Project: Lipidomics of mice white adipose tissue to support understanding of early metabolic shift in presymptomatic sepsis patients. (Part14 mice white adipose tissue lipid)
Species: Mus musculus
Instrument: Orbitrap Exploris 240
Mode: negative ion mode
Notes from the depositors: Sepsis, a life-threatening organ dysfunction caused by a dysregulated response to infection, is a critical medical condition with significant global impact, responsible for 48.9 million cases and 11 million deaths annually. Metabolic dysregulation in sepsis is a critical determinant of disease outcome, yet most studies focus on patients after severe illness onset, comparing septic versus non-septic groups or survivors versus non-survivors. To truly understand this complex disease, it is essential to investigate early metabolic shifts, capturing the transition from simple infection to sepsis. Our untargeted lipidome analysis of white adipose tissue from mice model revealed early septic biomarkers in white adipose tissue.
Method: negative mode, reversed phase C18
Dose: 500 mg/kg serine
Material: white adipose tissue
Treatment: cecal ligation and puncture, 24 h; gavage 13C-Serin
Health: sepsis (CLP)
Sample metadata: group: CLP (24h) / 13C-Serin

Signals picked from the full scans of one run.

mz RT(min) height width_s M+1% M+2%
956.517 7.28 9.8e5 9 49 23
666.492 7.28 8.2e5 6 42 11
878.523 7.28 2.9e5 9 49 -
598.505 7.29 8.6e5 7 46 12
588.477 7.29 3.3e5 7 - -
940.540 7.29 1.7e5 10 70 33
816.530 7.30 5.7e5 10 56 43
1024.504 7.30 3.7e5 10 54 18
962.534 7.30 3.1e5 9 53 -
1017.484 7.30 2.2e5 9 - -
1086.475 7.30 1.7e5 9 - -
830.494 7.31 4.5e5 9 56 19
892.464 7.31 2.9e5 9 55 17
843.549 7.31 2.7e5 10 - -
884.517 7.31 2.1e5 8 - -
910.522 7.31 2.0e5 9 44 -
972.492 7.31 1.5e5 8 57 -
652.477 7.32 9.8e5 8 39 10
760.513 7.32 9.6e5 11 - -
574.460 7.32 5.0e5 8 41 -
538.484 7.33 5.4e5 7 35 8
1085.476 7.33 1.4e5 11 - -
911.569 7.34 4.6e5 8 50 17
738.468 7.34 1.7e5 12 42 19
761.516 7.36 4.8e5 11 - -
683.406 7.36 2.2e5 7 51 -
601.479 7.36 2.1e5 8 - -
576.458 7.36 1.7e5 8 39 -
673.377 7.38 2.5e5 7 33 38
746.512 7.39 7.5e5 10 - -
632.466 7.39 2.5e5 9 38 -
708.497 7.42 5.6e5 11 - -
709.501 7.45 2.7e5 10 30 -
861.550 7.49 9.3e5 7 - -
896.189 7.49 4.7e5 7 90 88
982.533 7.49 2.9e5 11 - -
922.074 7.49 1.7e5 7 60 -
861.184 7.50 1.6e5 7 69 -
202.079 7.51 1.1e6 15 - -
947.181 7.51 8.6e5 7 72 67
932.104 7.51 8.6e5 7 89 79
920.562 7.51 5.3e5 10 56 19
203.087 7.51 3.9e5 14 - -
903.153 7.51 2.7e5 7 68 79
570.466 7.51 2.0e5 6 36 25
842.546 7.51 1.9e5 10 - -
924.076 7.51 1.9e5 7 62 44
654.087 7.51 1.8e5 4 - -
962.079 7.51 1.5e5 7 - -
817.570 7.51 1.5e5 7 - -
580.495 7.52 7.7e5 7 49 12
815.178 7.52 6.7e5 8 83 -
862.554 7.52 5.2e5 7 33 -
893.154 7.52 4.8e5 7 78 62
856.510 7.52 4.6e5 7 59 20
648.482 7.52 4.1e5 7 51 -
953.122 7.52 3.0e5 8 96 95
918.482 7.52 2.5e5 9 61 -
653.087 7.52 2.1e5 7 - -
923.078 7.52 1.8e5 7 - -
597.485 7.52 1.6e5 6 - -
671.100 7.52 1.4e5 7 - -
859.185 7.52 1.4e5 7 79 -
669.382 7.53 1.4e5 7 34 -
786.527 7.54 3.6e5 12 63 -
864.574 7.54 1.9e5 8 - -
936.104 7.54 1.8e5 7 65 -
963.080 7.54 1.5e5 7 - -
203.082 7.54 1.4e5 14 - -
894.483 7.54 1.4e5 7 38 -
744.562 7.55 7.1e5 7 54 20
836.576 7.56 2.4e5 6 - -
1062.476 7.58 2.5e5 13 - -
810.563 7.58 1.8e5 5 - -
722.593 7.58 1.7e5 14 61 -
922.495 7.58 1.5e5 13 65 -
685.150 7.58 1.5e5 10 - -
696.497 7.59 8.1e5 14 47 -
993.487 7.59 3.3e5 10 56 20
764.547 7.59 2.1e5 9 - -
902.552 7.59 1.5e5 8 51 -
932.517 7.61 1.1e6 12 50 17
792.531 7.61 6.8e5 12 48 -
938.534 7.61 3.9e5 12 64 18
948.490 7.61 1.9e5 10 63 -
854.522 7.62 3.5e5 12 48 -
819.550 7.62 3.1e5 22 - -
1007.537 7.62 2.5e5 11 63 -
445.084 7.62 2.2e5 9 - -
1063.480 7.62 1.7e5 9 - -
658.481 7.63 8.8e5 9 37 11
593.122 7.63 4.7e5 9 55 -
906.110 7.63 2.3e5 7 29 -
1061.475 7.63 2.0e5 12 - -
713.146 7.64 8.8e5 7 69 44
793.168 7.64 4.7e5 8 - -
860.518 7.64 2.5e5 13 - -
758.191 7.64 2.5e5 7 66 35
780.576 7.65 6.7e5 8 43 19
1000.504 7.65 5.3e5 14 48 -
